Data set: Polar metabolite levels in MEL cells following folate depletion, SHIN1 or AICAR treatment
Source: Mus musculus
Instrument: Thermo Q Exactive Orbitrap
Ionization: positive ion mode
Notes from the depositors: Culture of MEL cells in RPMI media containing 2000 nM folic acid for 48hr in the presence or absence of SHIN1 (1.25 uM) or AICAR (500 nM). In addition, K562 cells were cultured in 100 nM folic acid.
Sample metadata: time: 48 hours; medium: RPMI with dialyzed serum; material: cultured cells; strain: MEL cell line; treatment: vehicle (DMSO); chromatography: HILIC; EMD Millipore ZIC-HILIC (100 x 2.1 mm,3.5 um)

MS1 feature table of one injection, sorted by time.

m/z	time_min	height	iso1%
158.090	4.92	1.1e6	-
379.088	4.92	9.4e5	19
512.184	4.92	6.7e5	18
178.118	4.92	5.9e5	-
124.085	4.92	5.6e5	-
367.104	4.92	3.1e5	-
156.029	4.92	3.1e5	-
199.117	4.92	2.8e5	-
502.126	4.92	2.5e5	-
202.084	4.92	2.2e5	-
91.717	4.92	2.1e5	-
287.124	4.92	6.5e5	15
396.114	4.94	1.4e6	-
496.189	4.94	1.1e6	-
249.061	4.94	9.2e5	-
493.189	4.94	4.3e5	-
414.246	4.94	3.8e5	-
511.199	4.94	2.9e5	-
242.027	4.94	2.7e5	-
160.598	4.94	2.3e5	-
397.148	4.94	2.3e5	-
213.040	4.94	2.2e5	-
169.085	4.94	2.1e5	-
192.051	4.96	1.5e6	-
204.051	4.96	7.9e5	-
554.194	4.96	5.2e5	-
174.107	4.96	4.2e5	-
231.050	4.96	3.0e5	-
176.056	4.96	2.6e5	-
553.192	4.96	2.3e5	-
397.118	4.99	2.7e5	-
423.183	4.99	2.3e5	-
223.069	5.01	1.5e6	-
120.102	5.01	2.8e5	-
315.082	5.01	2.4e5	-
275.088	5.06	1.7e6	-
197.092	5.06	9.7e5	-
186.088	5.06	3.8e5	-
177.087	5.06	3.1e5	-
141.030	5.06	2.6e5	-
186.096	5.06	2.6e5	-
409.167	5.06	2.2e5	-
273.108	5.06	6.8e5	5
394.098	5.06	4.4e5	-
343.114	5.08	1.8e6	15
265.103	5.08	1.2e6	-
231.061	5.08	1.1e6	-
187.108	5.08	1.0e6	-
206.066	5.08	9.3e5	-
290.087	5.08	6.7e5	20
401.070	5.08	6.2e5	-
146.045	5.08	5.5e5	-
262.056	5.08	5.3e5	-
274.054	5.08	5.1e5	-
246.061	5.08	5.0e5	-
143.045	5.08	4.1e5	-
158.045	5.08	3.8e5	-
214.072	5.08	3.7e5	-
233.077	5.08	3.5e5	-
172.108	5.08	3.5e5	-
214.032	5.08	3.2e5	-
251.088	5.08	3.1e5	-
214.083	5.08	3.0e5	-
252.087	5.08	2.7e5	-
203.091	5.08	2.3e5	-
340.064	5.09	3.5e5	-
241.082	5.11	1.5e6	10
269.136	5.11	1.2e6	15
174.040	5.11	8.4e5	-
266.087	5.11	5.2e5	-
222.061	5.11	3.9e5	-
167.092	5.11	3.0e5	-
250.051	5.11	2.5e5	-
303.100	5.11	2.2e5	-
208.064	5.11	2.2e5	-
318.082	5.13	1.9e6	14
270.120	5.13	1.8e6	12
234.061	5.13	1.4e6	-
204.087	5.13	1.3e6	-
368.100	5.13	9.7e5	-
331.114	5.13	2.8e5	-
381.114	5.13	2.4e5	-
278.123	5.13	2.4e5	-
198.088	5.13	2.2e5	-
149.064	5.15	1.7e6	-
238.092	5.15	1.5e6	-
264.108	5.15	7.7e5	-
252.034	5.15	6.5e5	-
171.150	5.15	5.0e5	-
291.119	5.15	4.4e5	-
216.051	5.15	3.9e5	-
468.136	5.15	3.8e5	7
240.098	5.15	3.5e5	-
266.104	5.15	2.9e5	-
276.090	5.15	2.9e5	-
256.043	5.15	2.8e5	-
292.067	5.15	2.2e5	-
324.093	5.18	7.2e5	-
142.061	5.18	4.9e5	-
245.077	5.18	4.3e5	-
189.074	5.18	4.0e5	-
259.056	5.18	2.6e5	-
167.082	5.18	2.5e5	-
202.024	5.18	2.5e5	-
118.050	5.20	6.4e5	-
139.098	5.20	4.8e5	-
103.039	5.23	1.1e6	-
258.059	5.23	2.1e5	-
319.114	5.25	6.5e5	-
304.114	5.25	5.6e5	-
346.075	5.25	5.3e5	-
273.120	5.25	5.1e5	4
203.067	5.25	4.2e5	-
279.059	5.25	2.9e5	-
86.097	5.27	1.9e6	-
112.051	5.27	1.8e6	-
288.083	5.27	1.1e6	13
116.034	5.27	7.4e5	-
137.046	5.27	6.9e5	-
85.029	5.27	4.6e5	-
228.098	5.27	3.6e5	-
261.121	5.27	2.4e5	-
184.061	5.27	2.4e5	-
258.109	5.27	2.3e5	-
202.071	5.30	1.8e6	-
268.103	5.30	8.3e5	-
150.040	5.30	6.0e5	-
142.050	5.30	3.8e5	-
113.035	5.30	2.9e5	-
173.031	5.30	2.8e5	-
169.134	5.30	2.2e5	-
301.120	5.32	6.4e5	16
86.060	5.32	2.8e5	-
189.087	5.35	1.1e6	-
161.092	5.35	2.7e5	-
111.086	5.35	2.5e5	-
227.103	5.35	2.2e5	-
173.084	5.39	1.7e6	-
129.061	5.39	8.0e5	-
257.094	5.39	7.8e5	17
173.032	5.39	5.2e5	-
108.068	5.39	4.5e5	-
111.024	5.39	4.3e5	-
129.073	5.39	3.9e5	-
251.070	5.39	3.7e5	-
173.080	5.39	3.6e5	-
252.144	5.39	3.2e5	-
199.089	5.39	3.1e5	-
137.071	5.42	1.5e6	-
285.089	5.42	8.2e5	-
152.082	5.42	4.7e5	-
333.141	5.42	3.7e5	4
111.050	5.42	3.5e5	-
95.060	5.42	3.5e5	-
129.027	5.42	2.8e5	-
175.096	5.44	1.2e6	-
129.070	5.44	7.3e5	-
329.115	5.44	4.3e5	20
173.105	5.44	3.7e5	-
228.162	5.44	2.4e5	-
129.082	5.44	2.2e5	-
203.075	5.44	2.2e5	-
112.053	5.47	1.7e6	-
130.063	5.47	1.2e6	-
82.053	5.47	1.0e6	-
233.040	5.47	8.1e5	-
284.105	5.47	4.5e5	-
173.154	5.47	4.3e5	-
270.045	5.47	3.2e5	-
81.045	5.47	3.2e5	-
151.048	5.47	3.1e5	-
155.063	5.49	7.7e5	-
131.070	5.49	6.6e5	-
242.066	5.49	4.1e5	-
91.717	5.49	3.2e5	-
232.044	5.49	2.6e5	-
232.014	5.49	2.5e5	-
256.098	5.49	2.4e5	-
284.093	5.49	2.3e5	-
340.154	5.49	2.3e5	-
111.060	5.51	1.6e6	-
101.035	5.51	8.7e5	-
113.062	5.51	3.6e5	-
319.046	5.51	3.0e5	-
129.061	5.54	1.1e6	-
173.102	5.54	8.0e5	-
232.129	5.54	3.7e5	-
207.044	5.54	3.5e5	-
123.017	5.54	2.8e5	-
331.084	5.54	2.4e5	-
118.061	5.56	4.5e5	-
139.125	5.56	2.5e5	-
161.084	5.59	3.7e5	-
207.057	5.59	3.0e5	-
91.107	5.59	2.5e5	-
138.116	5.61	1.6e6	-
137.035	5.61	8.0e5	-
245.027	5.61	3.5e5	-
239.146	5.61	2.5e5	-
346.054	5.61	2.4e5	-
